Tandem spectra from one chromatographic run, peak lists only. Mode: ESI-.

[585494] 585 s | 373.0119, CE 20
strong (>30%): 114.121 156.992 185.001 209.115 228.989 248.991 264.988 265.013 273.001 284.973 284.999 304.980 332.998
medium (5-30%): 154.992

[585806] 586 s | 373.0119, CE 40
strong (>30%): 108.988 117.015 130.992 135.003 154.992 164.992 211.017 213.988 264.984 267.001 284.991 360.152
medium (5-30%): 209.001 322.674

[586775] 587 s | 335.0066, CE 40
strong (>30%): 121.008 171.078 174.012 226.993 275.304
medium (5-30%): 131.957 178.991 195.001 210.999 227.021 227.047 248.059 249.813 314.384

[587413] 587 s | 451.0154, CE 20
strong (>30%): 112.985 137.048 228.989 240.991 267.003 278.984 306.977 315.990 326.991 351.020 385.024 407.347 433.363
medium (5-30%): 246.998

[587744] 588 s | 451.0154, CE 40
strong (>30%): 103.054 114.998 121.063 150.065 206.988 209.000 226.995 228.987 242.982 246.999 256.981 304.987 338.988
medium (5-30%): 227.012

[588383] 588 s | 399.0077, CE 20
strong (>30%): 114.010 136.001 140.993 219.005 234.982 243.156 255.030 280.980 294.979 318.987 338.067 338.990
medium (5-30%): 265.222 349.275

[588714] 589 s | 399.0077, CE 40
strong (>30%): 124.050 206.988 221.002 222.997 240.988 250.992 252.986 262.787 337.364
medium (5-30%): 178.987 251.243 266.985 325.829 338.985

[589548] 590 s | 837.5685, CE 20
strong (>30%): 168.042 255.209 295.222 296.234 407.278 437.019 759.539 777.551
medium (5-30%): 112.987 220.998 255.230 519.306 525.029 630.584

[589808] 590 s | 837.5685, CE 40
strong (>30%): 255.234 295.229
medium (5-30%): 142.129 158.015 168.045 173.050 208.073 252.001 256.235 261.010 296.233 422.983 456.990 523.970

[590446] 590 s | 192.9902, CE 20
strong (>30%): 192.991
medium (5-30%): 116.019 124.897 141.969 144.051 146.987 147.920 161.036 177.149 182.027 187.009
weak (<5%): 112.935 131.060 134.997

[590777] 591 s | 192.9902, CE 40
strong (>30%): 103.006 111.033 113.946 122.962 131.064 149.974 150.153 164.884 189.002 189.897
medium (5-30%): 112.843 144.076 171.986 172.146

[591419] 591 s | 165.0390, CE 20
strong (>30%): 156.072 156.853
medium (5-30%): 108.046 109.959 117.051 123.166 132.120 140.915 142.885 145.084 147.124 151.965 156.833 158.961

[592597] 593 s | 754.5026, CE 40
strong (>30%): 123.082 128.998 140.012 153.128 239.235 280.998 284.007 316.985 414.017 442.999 484.994 517.004 579.532 611.857

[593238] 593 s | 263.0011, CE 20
strong (>30%): 132.986 178.986 194.980 215.013 242.991
medium (5-30%): 102.137 113.928 118.145 121.850 133.069 186.981 214.995 215.062 229.189

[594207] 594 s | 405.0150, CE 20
strong (>30%): 182.981 196.986 209.000 233.995 240.990 246.981 257.991 259.008 260.995 280.994 304.982 317.056 377.074
medium (5-30%): 117.018

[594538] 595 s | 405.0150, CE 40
strong (>30%): 140.994 168.836 240.989 266.004 401.830
medium (5-30%): 117.069 173.019 201.115 207.989 263.756 305.009 306.014 395.089
weak (<5%): 149.026

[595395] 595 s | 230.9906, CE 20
strong (>30%): 164.992 190.990
medium (5-30%): 107.944 135.981 156.142 173.824 192.184 196.200 197.200
weak (<5%): 102.000 148.903 195.869 216.153 228.012

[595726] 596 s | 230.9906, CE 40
strong (>30%): 142.877 194.859
medium (5-30%): 124.140 135.147 142.894 143.005 158.059 177.047 182.050 191.775 200.229 204.761 209.942 221.266

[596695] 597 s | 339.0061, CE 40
strong (>30%): 116.991 161.005 191.986 204.993
medium (5-30%): 119.973 139.819 202.830 204.850 205.038 248.732 278.981 303.210 325.748 327.752

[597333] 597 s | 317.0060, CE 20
strong (>30%): 113.025 148.985 149.002 168.943 182.896
medium (5-30%): 131.845 146.112 202.083 208.996 217.823 235.789 237.040 283.713 300.794

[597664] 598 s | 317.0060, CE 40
strong (>30%): 109.025 114.999 144.989 216.989 254.739
medium (5-30%): 138.040 146.133 161.155 180.992 197.102 272.340 291.781 296.337 307.969

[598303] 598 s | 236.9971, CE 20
strong (>30%): 128.991 140.993 149.003 197.022 199.921 216.905
medium (5-30%): 105.896 123.147 156.029 161.178 163.099 167.921 179.019 220.742

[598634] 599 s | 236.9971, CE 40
strong (>30%): 102.887 104.097 104.994 107.130 130.122 141.141 151.977 158.072 164.831 165.144 166.926 170.149 197.029 229.937

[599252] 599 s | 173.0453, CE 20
strong (>30%): 101.121 104.932 112.884 121.842 123.962 135.066 146.987 154.072 169.845 171.153
medium (5-30%): 102.936 116.875 138.914 146.870

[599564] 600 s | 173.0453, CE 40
strong (>30%): 100.880 112.087 117.866 120.954 123.951 127.043 127.120 137.143 149.069 161.021
medium (5-30%): 106.896

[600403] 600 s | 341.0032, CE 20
strong (>30%): 113.058 197.001 236.997 254.984 261.001 321.021 323.219
medium (5-30%): 127.043 130.912 146.011 149.191 183.216 217.008 238.112

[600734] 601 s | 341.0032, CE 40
strong (>30%): 127.020 152.994 303.336
medium (5-30%): 185.004 232.157 233.003 241.050 270.033 296.246 325.322 326.074 332.269 338.736 338.853

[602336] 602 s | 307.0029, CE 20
strong (>30%): 146.989 152.996 179.008
medium (5-30%): 127.962 138.973 169.945 175.988 193.000 238.989 243.215 263.170 289.292 291.360 294.269

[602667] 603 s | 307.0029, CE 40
strong (>30%): 154.994 194.977 226.984
medium (5-30%): 160.129 236.869 264.729
weak (<5%): 112.009 138.977 177.135 177.909 179.033 195.029 198.776 212.849

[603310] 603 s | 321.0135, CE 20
strong (>30%): 163.019 166.990 214.987 232.997 261.003 261.256
medium (5-30%): 105.939 145.151 176.996 189.126 231.193 248.173 261.706 317.716

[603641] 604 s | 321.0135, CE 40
strong (>30%): 104.990 201.038 253.000
medium (5-30%): 166.998 167.057 197.010 203.152 208.805 214.149 220.086 248.853 289.961 307.016 310.255

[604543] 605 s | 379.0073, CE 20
strong (>30%): 140.991 215.014 224.991 228.987 233.984 241.196 274.272 303.102 312.071 319.001
medium (5-30%): 236.885 282.965 303.277 304.859

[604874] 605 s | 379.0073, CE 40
strong (>30%): 147.008 154.003 154.989 179.002 206.986 252.017 290.986
medium (5-30%): 153.051 308.702 315.112 316.750 369.070 373.346 376.220

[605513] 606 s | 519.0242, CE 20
strong (>30%): 230.143 237.001 258.992 312.999 315.064 328.985 351.028 354.975 412.978
medium (5-30%): 202.974 223.073 260.990 293.000 306.976

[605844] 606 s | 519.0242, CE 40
strong (>30%): 137.094 157.807 190.985 243.042 303.010 311.996 320.982 334.994 354.965 366.977
medium (5-30%): 268.980 314.983 352.361 409.163

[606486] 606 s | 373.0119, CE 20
strong (>30%): 109.064 130.985 142.991 168.995 180.984 221.000 224.989 242.987 248.997 266.977 292.999 313.215 313.969
medium (5-30%): 146.984

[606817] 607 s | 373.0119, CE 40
strong (>30%): 132.989 140.998 192.989 228.988
medium (5-30%): 133.013 190.999 203.251 214.993 244.980 263.881 269.251 321.364 358.383 361.438

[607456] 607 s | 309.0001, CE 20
strong (>30%): 135.010 152.085 161.020 178.990 214.995 229.010
medium (5-30%): 125.890 135.956 153.137 163.899 200.988 203.805 241.007 291.983

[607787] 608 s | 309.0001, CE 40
strong (>30%): 116.886 153.995 206.771
medium (5-30%): 103.948 111.151 114.973 126.867 128.992 132.941 153.869 195.053 201.781 208.754 275.903

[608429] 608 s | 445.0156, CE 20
strong (>30%): 115.037 123.002 125.024 125.095 127.075 174.995 190.996 236.978 297.001 305.981 318.969 326.988 356.980 426.700

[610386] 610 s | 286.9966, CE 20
strong (>30%): 110.036 199.005 219.020 271.085
medium (5-30%): 131.873 133.937 151.815 195.997 216.982 233.866 284.992
weak (<5%): 110.079 112.869 278.775

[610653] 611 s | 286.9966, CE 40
strong (>30%): 223.016 271.086
medium (5-30%): 127.851 154.806 159.140 159.843 168.083 200.234 208.178 217.884 228.237 264.248 272.817 281.960

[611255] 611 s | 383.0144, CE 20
strong (>30%): 120.091 135.041 160.041 207.018 238.997 241.181 299.013 309.205 312.013 337.266 342.978 343.020
medium (5-30%): 212.990 258.999

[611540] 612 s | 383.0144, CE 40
strong (>30%): 128.995 140.997 144.990 182.986 187.017 218.992 250.035 287.264 361.133
medium (5-30%): 129.952 148.986 178.141 190.991 250.083

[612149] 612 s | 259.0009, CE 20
strong (>30%): 174.995 190.990 192.990
medium (5-30%): 104.971 154.988 162.159 171.084 176.086 191.022 204.060 215.183 220.887 224.821 251.162

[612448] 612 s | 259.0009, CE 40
strong (>30%): 114.882 116.965 143.147
medium (5-30%): 114.980 142.861 159.869 165.886 172.050 179.070 182.868 182.995 210.789 224.144 245.905

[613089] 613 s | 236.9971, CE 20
strong (>30%): 128.991 216.988
medium (5-30%): 188.796
weak (<5%): 139.182 140.939 170.902 190.156 198.805 199.001 199.050 210.958 211.881 217.079 224.795

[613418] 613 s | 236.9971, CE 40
strong (>30%): 105.889 115.903
medium (5-30%): 102.884 126.875 130.059 171.007 186.036 187.082 189.806 190.012 193.189 197.948 198.903 235.016

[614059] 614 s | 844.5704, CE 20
strong (>30%): 524.012 725.016 784.549
medium (5-30%): 167.960 281.252 295.225 331.224 340.001 464.405 527.013 551.434 596.986 641.029 844.560

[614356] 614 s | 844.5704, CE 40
strong (>30%): 103.060 196.034 211.094 253.215 281.252 295.039 295.224 305.251 312.002 339.323 367.353 404.986 408.984 495.021

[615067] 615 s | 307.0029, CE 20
strong (>30%): 121.009 132.990 137.062 144.148 165.069 168.986 179.025 186.971 219.140 226.993 246.998
medium (5-30%): 123.842 230.154 249.171

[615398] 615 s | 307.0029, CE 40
strong (>30%): 116.992 121.996 132.994 137.168 140.997 154.990
medium (5-30%): 139.046 190.991 206.006 228.884 256.835 256.997 284.839 284.915

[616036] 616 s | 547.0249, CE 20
strong (>30%): 112.987 142.990 252.990 271.001 337.006 356.977 364.998 383.028 386.967 409.029 441.047
medium (5-30%): 117.018 403.008 438.979

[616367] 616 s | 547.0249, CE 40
strong (>30%): 164.998 181.989 242.013 265.008 294.985 303.002 304.985 314.979 317.002 334.991 342.983 343.017 363.013 454.380

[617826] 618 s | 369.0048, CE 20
strong (>30%): 107.051 133.012 146.988 178.995 211.129 220.997 242.985 244.985 268.984 280.994 307.299 311.253 313.104 328.983

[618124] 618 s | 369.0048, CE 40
strong (>30%): 178.993 202.987 244.981 288.985
medium (5-30%): 113.939 173.824 200.894 219.071 223.946 269.291 285.761 314.902 318.782 321.975

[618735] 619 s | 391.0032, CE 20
strong (>30%): 143.069 166.993 258.980 266.982 347.202
medium (5-30%): 204.905 233.005 268.954 288.847 296.954 298.092 369.366 382.749 386.656

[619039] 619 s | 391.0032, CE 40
strong (>30%): 121.997 216.991 218.990 221.006 254.061 270.978 284.997 302.982
medium (5-30%): 211.992 215.996 264.152 294.836 352.120 367.405

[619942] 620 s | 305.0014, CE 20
strong (>30%): 128.991 131.012 172.076 178.989 181.008 244.980
medium (5-30%): 121.981 171.020 225.932 225.969 226.048 236.997 271.979 299.926

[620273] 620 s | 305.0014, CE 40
strong (>30%): 111.007 140.995
medium (5-30%): 101.937 109.937 161.010 164.929 170.172 173.041 196.142 230.090 266.730 271.148 274.917 286.052

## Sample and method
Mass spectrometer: Agilent 6560 Ion Mobility
Preparation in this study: Cell lysis, methanol protein precipitation, MTBE liquid-liquid extraction with SPLASH LIPIDOMIX; hydrophobic phase analysed by reversed-phase LC-MS (Hypersil GOLD aQ) on Agilent 6560 ion mobility, negative mode.
This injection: run type: pooled QC; method: negative mode, DDA, reversed phase lipidomics; chromatography: Reversed phase; Thermo Hypersil GOLD aQ (100 x 2.1mm,1.9um); material: Kidney
Title: Hypertonic stress promotes intracellular lipid accumulation via glutamine anaplerosis
Repository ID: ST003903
